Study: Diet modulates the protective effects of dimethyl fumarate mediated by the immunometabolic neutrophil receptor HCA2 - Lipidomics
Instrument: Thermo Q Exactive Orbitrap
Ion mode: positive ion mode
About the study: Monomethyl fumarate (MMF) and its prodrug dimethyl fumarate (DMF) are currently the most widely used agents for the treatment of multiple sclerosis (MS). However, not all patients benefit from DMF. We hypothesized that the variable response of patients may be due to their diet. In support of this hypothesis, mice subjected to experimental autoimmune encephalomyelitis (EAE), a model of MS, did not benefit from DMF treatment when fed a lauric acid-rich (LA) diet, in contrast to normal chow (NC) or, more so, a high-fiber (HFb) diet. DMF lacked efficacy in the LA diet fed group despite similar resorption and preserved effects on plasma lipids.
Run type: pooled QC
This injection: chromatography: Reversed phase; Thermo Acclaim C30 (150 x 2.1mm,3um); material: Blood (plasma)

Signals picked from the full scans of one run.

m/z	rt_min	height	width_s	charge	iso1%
791.6034	8.19	5.2e5	11	-	-
690.5400	8.19	4.8e5	13	1	33
862.5462	8.19	4.3e5	33	-	-
1648.0522	8.19	4.3e5	11	1	120
973.5011	8.19	3.7e5	11	-	-
1626.0683	8.19	3.2e5	13	1	136
256.2989	8.19	2.9e5	13	-	-
623.5027	8.24	8.2e6	13	1	46
601.5183	8.24	5.9e6	13	1	44
740.5586	8.24	5.6e6	17	1	48
839.5526	8.24	4.2e6	11	1	54
844.5080	8.24	2.0e6	11	1	53
883.5302	8.24	1.7e6	13	1	75
822.5261	8.24	1.5e6	13	1	44
866.4901	8.24	1.1e6	11	1	55
762.5398	8.24	9.3e5	11	-	-
607.3895	8.24	9.0e5	11	1	46
714.5420	8.24	7.2e5	11	1	37
934.4738	8.24	4.0e5	11	-	-
801.5812	8.24	3.7e5	25	-	-
881.5794	8.24	1.9e5	13	-	-
766.5346	8.26	8.5e6	11	1	49
846.5214	8.26	5.0e6	14	1	43
816.5888	8.26	2.5e6	14	1	56
740.5219	8.26	1.8e6	14	-	-
794.5097	8.26	8.5e5	11	-	-
914.5072	8.26	7.8e5	11	1	43
836.4932	8.26	4.1e5	11	-	-
871.1147	8.26	2.8e5	13	-	-
742.5322	8.26	2.6e5	13	-	-
649.5167	8.31	2.3e6	13	1	38
827.5980	8.31	1.5e6	11	-	-
896.5346	8.37	9.0e6	25	1	49
805.6181	8.37	5.7e6	12	-	-
1610.1066	8.37	5.1e6	19	1	85
766.5724	8.37	3.1e6	15	1	55
1984.3531	8.37	1.3e6	12	-	-
1231.8300	8.42	6.7e6	13	2	90
1576.1289	8.42	3.5e6	16	1	94
1550.1109	8.42	3.3e6	9	1	94
847.5976	8.42	2.2e6	16	-	-
1598.1168	8.42	1.9e6	23	-	-
2025.8939	8.42	1.2e6	13	-	-
1677.0735	8.42	1.1e6	28	-	-
1575.1097	8.42	1.0e6	12	-	-
818.0568	8.42	9.8e5	13	-	-
1606.1167	8.42	9.1e5	23	-	-
1558.6092	8.42	8.0e5	13	-	-
1508.1221	8.42	6.9e5	22	-	-
1406.1381	8.46	8.0e6	13	1	89
1634.6132	8.46	6.2e6	13	1	99
2038.3949	8.46	5.8e6	13	-	-
2441.6742	8.46	4.7e6	13	-	-
1179.8311	8.46	4.6e6	13	2	122
1582.6128	8.46	4.5e6	13	2	230
1573.1208	8.46	4.4e6	10	-	-
1623.1129	8.46	3.9e6	16	2	140
1987.8959	8.46	3.5e6	13	-	-
1571.6197	8.46	3.3e6	13	-	-
2338.6875	8.46	3.3e6	13	1	54
2389.6699	8.46	3.2e6	13	-	-
685.5624	8.46	3.0e6	13	1	63
1985.3797	8.46	3.0e6	12	2	185
1428.1219	8.46	3.0e6	13	1	67
1532.6221	8.46	2.7e6	13	-	-
2020.3906	8.46	2.6e6	13	-	-
1128.8332	8.46	2.6e6	13	-	-
1573.6254	8.46	2.6e6	19	-	-
2439.6619	8.46	2.6e6	13	-	-
1233.3398	8.46	2.6e6	16	2	74
1988.3986	8.46	2.5e6	13	-	-
1220.3400	8.46	2.1e6	19	2	137
2020.8883	8.46	2.1e6	19	-	-
1617.6076	8.46	2.1e6	13	-	-
790.5768	8.46	1.6e6	23	-	-
1668.1036	8.46	1.5e6	21	1	117
2028.8980	8.46	1.3e6	13	-	-
1599.6118	8.46	1.2e6	13	-	-
1619.1177	8.46	1.0e6	19	-	-
1571.1081	8.46	1.0e6	19	-	-
865.6195	8.46	7.0e5	16	-	-
776.5768	8.52	7.9e6	13	1	37
1535.1492	8.52	4.2e6	16	1	109
1244.8391	8.52	3.4e6	16	-	-
716.5544	8.52	2.0e6	13	-	-
1595.6101	8.52	1.9e6	25	2	177
1652.0893	8.52	1.6e6	23	-	-
1664.1597	8.58	5.8e6	10	1	87
1557.1300	8.58	4.0e6	14	1	84
802.5933	8.58	3.0e6	25	1	51
1544.2066	8.64	8.2e6	13	1	84
728.5190	8.64	7.9e6	19	1	47
599.5021	8.64	7.9e6	13	-	-
815.5495	8.64	3.1e6	13	1	58
922.5503	8.64	2.7e6	13	-	-
1631.1046	8.64	1.1e6	30	-	-
1560.0921	8.69	5.8e6	16	1	98
794.5652	8.69	5.2e6	19	-	-
826.5950	8.69	1.8e6	33	-	-
742.5700	8.69	9.7e5	13	-	-
625.5177	8.74	8.4e6	16	1	46
739.5980	8.74	4.9e6	16	-	-
841.5679	8.74	3.8e6	16	1	48
2343.6672	8.78	8.1e6	17	-	-
1195.3267	8.78	7.8e6	26	2	124
1953.3861	8.78	6.3e6	13	-	-
1520.2062	8.78	6.2e6	13	1	84
1953.8932	8.78	4.9e6	10	1	113
1488.0926	8.78	4.2e6	20	1	93
623.5028	8.78	4.0e6	16	1	63
872.5346	8.78	3.7e6	16	1	47
2318.6604	8.78	3.7e6	23	-	-
1655.1009	8.78	2.7e6	16	-	-
820.5247	8.78	2.5e6	13	-	-
1485.1325	8.78	1.9e6	20	-	-
1654.0964	8.78	1.5e6	39	-	-
2370.6814	8.85	9.2e6	14	1	69
1955.4037	8.85	8.8e6	24	-	-
1591.5902	8.85	8.5e6	24	1	90
1575.1172	8.85	7.3e6	14	2	129
2357.1738	8.85	6.9e6	11	1	96
1965.8954	8.85	5.6e6	11	2	161
2347.1884	8.85	5.4e6	32	2	196
2356.6744	8.85	5.0e6	11	1	188
1196.8399	8.85	2.5e6	13	-	-
793.5547	8.85	2.2e6	16	-	-
2350.1805	8.85	1.6e6	14	-	-
1951.8943	8.85	1.5e6	41	-	-
1988.3894	8.85	1.5e6	14	-	-
1183.3316	8.85	1.0e6	16	-	-
1979.3993	8.90	7.0e6	17	1	68
1979.9042	8.90	6.2e6	14	-	-
1184.3373	8.90	5.2e6	17	2	99
575.5013	8.90	4.7e6	14	-	-
2306.6817	8.90	4.2e6	14	1	70
569.5384	8.90	3.9e6	17	-	-
2360.6818	8.90	3.7e6	24	-	-
1605.0948	8.90	3.3e6	34	1	105
1574.1118	8.90	2.2e6	20	-	-
2328.6753	8.90	2.0e6	35	-	-
1599.6150	8.96	8.3e6	20	-	-
2003.4010	8.96	4.9e6	28	-	-
1604.5975	8.96	3.5e6	31	-	-
2374.6892	8.96	2.5e6	31	-	-
1523.1028	8.96	1.1e6	17	-	-
601.5184	9.02	5.7e6	17	1	52
1501.1191	9.02	5.7e6	17	-	-
1563.6216	9.02	5.6e6	25	-	-
2319.6682	9.02	5.0e6	16	1	207
2332.6812	9.02	4.6e6	17	1	227
1908.4102	9.07	7.6e6	14	1	36
1490.1109	9.07	6.7e6	17	1	108
705.5874	9.07	6.5e6	21	1	35
1148.8421	9.07	6.3e6	14	2	85
2300.7036	9.07	6.2e6	17	1	74
1550.6128	9.07	5.5e6	21	2	243
2325.6953	9.07	4.1e6	31	1	103
1921.9161	9.07	4.0e6	28	-	-
2320.1774	9.07	2.8e6	24	2	371
1947.3841	9.07	1.9e6	31	-	-
1516.9302	9.12	8.1e6	14	-	-
1527.1159	9.12	8.1e6	21	2	200
1572.5960	9.12	7.9e6	11	2	154
1568.5955	9.12	7.5e6	17	-	-
1517.3348	9.12	6.6e6	14	-	-
1580.6010	9.12	5.9e6	14	1	77
1922.8756	9.12	5.0e6	14	-	-
379.0267	9.12	3.8e6	14	-	-
379.2774	9.12	3.5e6	14	-	-
2305.6738	9.12	2.8e6	24	-	-
1581.0999	9.12	2.6e6	24	2	174
1959.8885	9.12	1.9e6	35	-	-
1593.6076	9.12	1.8e6	28	-	-
1555.5854	9.18	6.0e6	14	2	222
1927.8923	9.18	5.1e6	11	1	54
796.5216	9.18	4.3e6	24	1	49
1549.1282	9.18	3.4e6	21	-	-
1933.9048	9.18	3.4e6	17	-	-
2313.6752	9.18	3.2e6	17	-	-
2327.1801	9.18	1.9e6	32	-	-
2341.6677	9.18	1.5e6	32	-	-
721.4771	9.18	1.4e6	24	-	-
1956.4113	9.25	9.2e6	24	1	104
1172.3377	9.25	8.4e6	19	-	-
2348.6991	9.25	7.7e6	24	1	60
2335.6870	9.25	7.3e6	28	1	97
2335.1888	9.25	7.0e6	28	1	137
1173.8450	9.25	6.1e6	24	-	-
785.6622	9.25	6.0e6	15	-	-
1162.3492	9.25	5.1e6	11	-	-
1935.8881	9.25	3.5e6	18	-	-
651.5310	9.25	3.0e6	15	-	-
1585.6102	9.25	2.7e6	19	-	-
1948.3906	9.25	2.5e6	21	-	-
1947.8957	9.25	2.2e6	28	1	122
769.5606	9.25	2.2e6	17	-	-
1964.8877	9.25	1.7e6	41	-	-
770.5678	9.31	8.0e6	18	1	46
1185.3439	9.31	7.1e6	24	2	123
1577.1295	9.31	6.8e6	39	2	122
599.5009	9.31	6.3e6	15	-	-
1550.1125	9.31	4.8e6	41	-	-
1579.1482	9.31	4.7e6	11	-	-
1526.1029	9.31	4.2e6	15	-	-
1970.9241	9.31	3.3e6	15	-	-
1590.6450	9.31	2.9e6	11	-	-
816.5895	9.31	2.9e6	14	-	-
1579.6472	9.31	2.5e6	17	-	-
822.5385	9.31	2.5e6	14	-	-
1598.1120	9.31	2.4e6	22	-	-
577.5184	9.37	9.1e6	14	-	-
625.5176	9.37	7.3e6	18	1	58
874.5544	9.37	6.6e6	10	-	-
848.5365	9.37	6.2e6	14	1	52
854.5715	9.37	3.0e6	14	-	-
1197.8510	9.37	2.5e6	14	2	124
842.5657	9.37	2.1e6	14	-	-
842.6262	9.43	5.0e6	14	1	61
717.5913	9.43	4.5e6	13	1	46
846.5965	9.43	2.5e6	13	-	-
720.5540	9.48	8.8e6	14	1	49
843.5820	9.48	5.8e6	10	-	-
818.5654	9.48	2.5e6	14	-	-
1182.8674	9.48	1.9e6	18	2	105
716.5213	9.53	9.2e6	14	1	53
575.5017	9.53	5.3e6	14	-	-
1545.1855	9.53	4.7e6	18	-	-
751.5994	9.53	4.4e6	15	-	-
1549.1892	9.53	3.8e6	11	-	-
1638.1424	9.53	2.5e6	24	-	-
1558.1660	9.53	2.2e6	24	-	-
1599.1499	9.53	1.7e6	21	2	104
1499.1728	9.60	6.4e6	15	-	-
1555.1478	9.60	4.6e6	15	1	65
753.5214	9.60	4.3e6	15	-	-
1639.1509	9.60	4.2e6	15	-	-
1662.1517	9.60	3.8e6	15	1	109
1601.1658	9.60	3.5e6	18	-	-
1645.1190	9.60	3.0e6	18	1	129
753.7243	9.60	2.2e6	15	-	-
1605.1641	9.60	1.8e6	38	-	-
742.5372	9.66	8.2e6	17	1	32
1576.1613	9.66	5.1e6	18	1	71
1551.1505	9.66	4.8e6	21	-	-
1519.1805	9.66	4.4e6	11	1	85
601.5188	9.66	3.8e6	17	1	31
1796.0972	9.66	3.4e6	11	1	112
1693.1211	9.66	3.3e6	21	1	117
1574.1495	9.66	3.2e6	24	1	93
1721.1555	9.66	3.0e6	14	1	85
1717.1185	9.66	3.0e6	17	1	105
784.7032	9.66	1.6e6	24	-	-
1592.6385	9.66	1.0e6	21	-	-
1603.6455	9.66	9.1e5	27	-	-
748.5276	9.72	8.3e6	14	1	53
931.5254	9.72	2.4e6	17	1	49
716.5563	9.72	1.1e6	31	-	-
1819.0817	9.72	1.1e6	14	-	-
1743.1360	9.72	9.7e5	13	1	129
1617.6451	9.72	8.7e5	21	-	-
1741.1114	9.72	8.6e5	13	-	-
769.5539	9.72	8.5e5	20	-	-
692.5583	9.78	7.8e6	17	1	38
788.5560	9.78	4.9e6	20	1	42
1614.1420	9.78	4.2e6	38	1	102
1580.1617	9.78	3.6e6	25	1	87
1606.1718	9.78	2.6e6	28	1	69
774.5447	9.78	2.1e6	13	-	-
1684.1367	9.78	1.9e6	21	1	87
1715.1043	9.78	1.6e6	13	1	71
1665.1565	9.78	1.4e6	14	-	-
1211.3571	9.78	1.1e6	16	-	-
840.5861	9.78	1.1e6	13	-	-
1224.3676	9.78	8.1e5	13	-	-
1604.1626	9.82	2.4e6	38	-	-
1628.1643	9.82	1.9e6	28	-	-
814.5705	9.82	1.6e6	16	-	-
1648.1432	9.82	1.5e6	24	1	65
822.5413	9.82	1.5e6	16	-	-
924.5711	9.82	1.3e6	13	-	-
898.5513	9.82	1.2e6	37	1	44
1659.1335	9.82	9.0e5	13	1	141
1681.1255	9.82	6.0e5	25	-	-
829.6182	9.88	7.3e6	13	1	47
885.5464	9.88	5.1e6	16	1	80
863.5631	9.88	3.8e6	16	1	54
844.5837	9.88	2.6e6	23	-	-
900.5692	9.88	2.4e6	44	-	-
907.5285	9.88	1.7e6	13	1	53
1669.1151	9.88	1.3e6	24	1	89
1691.0995	9.88	7.8e5	16	-	-
828.5493	9.88	5.5e5	29	-	-
1469.0127	9.94	5.7e6	13	1	99
1447.0307	9.94	2.6e6	13	1	100
812.5426	9.94	2.0e6	13	1	48
1482.0165	9.94	2.0e6	10	-	-
805.5533	9.94	1.4e6	33	-	-
844.6219	9.94	1.4e6	16	1	51
804.6128	9.94	1.4e6	16	1	52
734.5557	9.94	5.1e5	16	-	-
718.5748	9.99	8.1e6	36	1	46
766.5381	9.99	7.5e6	13	1	48
570.5469	9.99	7.0e6	13	1	40
701.4088	9.99	6.2e6	16	1	43
722.5020	9.99	6.0e6	13	-	-
439.2027	9.99	4.0e6	9	-	-
721.5065	9.99	4.0e6	9	-	-
726.4620	9.99	3.9e6	16	-	-
1197.8790	9.99	3.6e6	13	-	-
708.5107	9.99	3.6e6	13	-	-
1438.0413	9.99	2.9e6	13	1	89
1495.0268	9.99	2.8e6	13	1	95
625.5185	9.99	2.0e6	16	-	-
1442.9971	9.99	1.9e6	13	1	93
667.4430	9.99	1.6e6	9	-	-
867.5843	9.99	1.5e6	12	1	58
1416.0594	9.99	1.1e6	13	-	-
848.5348	9.99	1.1e6	22	1	69
651.5353	10.04	2.9e6	12	1	53
751.5461	10.04	2.0e6	26	-	-
609.5236	10.04	1.0e6	16	-	-
687.4928	10.04	1.0e6	12	-	-
767.6290	10.04	9.9e5	12	-	-
872.5406	10.04	8.7e5	12	-	-
764.5575	10.10	3.6e6	17	1	40
1457.0119	10.10	3.0e6	12	1	99
886.6308	10.10	1.4e6	16	1	50
1435.0334	10.10	1.3e6	9	-	-
792.5522	10.10	7.4e5	13	-	-
1437.0369	10.10	5.8e5	12	-	-
860.5707	10.10	5.2e5	16	-	-
862.5548	10.14	4.2e6	14	-	-
820.5816	10.14	3.5e6	20	1	47
1575.1527	10.14	1.6e6	17	1	95
740.5579	10.14	1.1e6	27	-	-
1556.1650	10.21	7.4e6	14	1	83
1578.1840	10.21	6.4e6	17	1	113
1552.1685	10.21	5.4e6	14	1	103
1582.1820	10.21	3.7e6	14	1	89
1600.1609	10.21	1.9e6	24	1	116
810.5381	10.21	1.6e6	17	-	-
1203.8675	10.21	1.6e6	14	-	-
1589.6637	10.21	9.1e5	18	-	-
1204.3712	10.21	7.6e5	14	-	-
874.5544	10.28	7.1e6	17	1	46
750.5436	10.28	4.1e6	18	-	-
822.5403	10.28	3.6e6	14	-	-
1211.8673	10.28	1.9e6	18	-	-
785.5279	10.28	1.9e6	14	-	-
785.6642	10.28	1.8e6	14	-	-
577.5195	10.28	1.7e6	18	-	-
901.5716	10.28	1.4e6	40	-	-
1212.3675	10.28	1.3e6	14	1	66
814.6093	10.28	1.2e6	14	-	-
1218.3721	10.28	9.8e5	11	-	-
1666.1744	10.33	8.5e6	14	-	-
1606.1822	10.33	4.2e6	22	1	83
1628.1889	10.33	3.7e6	14	1	125
1224.3668	10.33	3.4e6	14	-	-
1654.1733	10.33	2.6e6	18	-	-
1237.3770	10.33	1.9e6	14	-	-
1624.1581	10.33	1.9e6	22	1	69
1224.8676	10.33	1.8e6	14	-	-
882.5946	10.33	1.7e6	14	1	47
810.5213	10.33	1.4e6	18	1	56
1616.6630	10.33	1.3e6	17	-	-
1610.1865	10.33	1.2e6	17	-	-
1615.1506	10.33	1.2e6	17	2	129
1590.1423	10.38	8.9e6	14	1	102
924.5701	10.38	8.1e6	17	1	56
629.5497	10.38	7.9e6	17	1	48
906.6058	10.38	2.7e6	18	-	-
833.6522	10.38	2.3e6	14	-	-
1540.1301	10.38	1.9e6	21	1	99
1658.1342	10.38	1.6e6	14	-	-
820.6200	10.45	9.3e6	17	1	51
792.5879	10.45	9.0e6	18	-	-
1660.1473	10.45	3.4e6	10	1	95
1454.8709	10.45	3.3e6	14	-	-
1684.1469	10.45	1.7e6	14	1	98
1526.1488	10.45	1.4e6	24	-	-
1586.1341	10.50	8.6e6	24	1	83
843.5835	10.50	7.3e6	15	1	50
1518.1398	10.50	7.1e6	21	1	63
850.5522	10.50	5.2e6	22	1	54
1504.1670	10.50	4.5e6	11	1	80
1610.1284	10.50	4.0e6	21	-	-
1199.8646	10.50	3.9e6	21	-	-
1566.1374	10.50	3.5e6	15	1	112
2376.7266	10.50	3.3e6	11	-	-
1528.1639	10.50	2.3e6	18	1	110
1983.9494	10.50	1.2e6	28	-	-
1571.6291	10.50	1.0e6	14	-	-
822.5985	10.57	8.9e6	18	1	63
1547.6205	10.57	8.7e6	11	-	-
2339.2256	10.57	3.1e6	11	2	150
798.5432	10.57	2.8e6	18	-	-
1200.3694	10.57	2.8e6	31	-	-
1957.9335	10.57	2.5e6	14	1	112
1428.8536	10.57	2.4e6	14	-	-
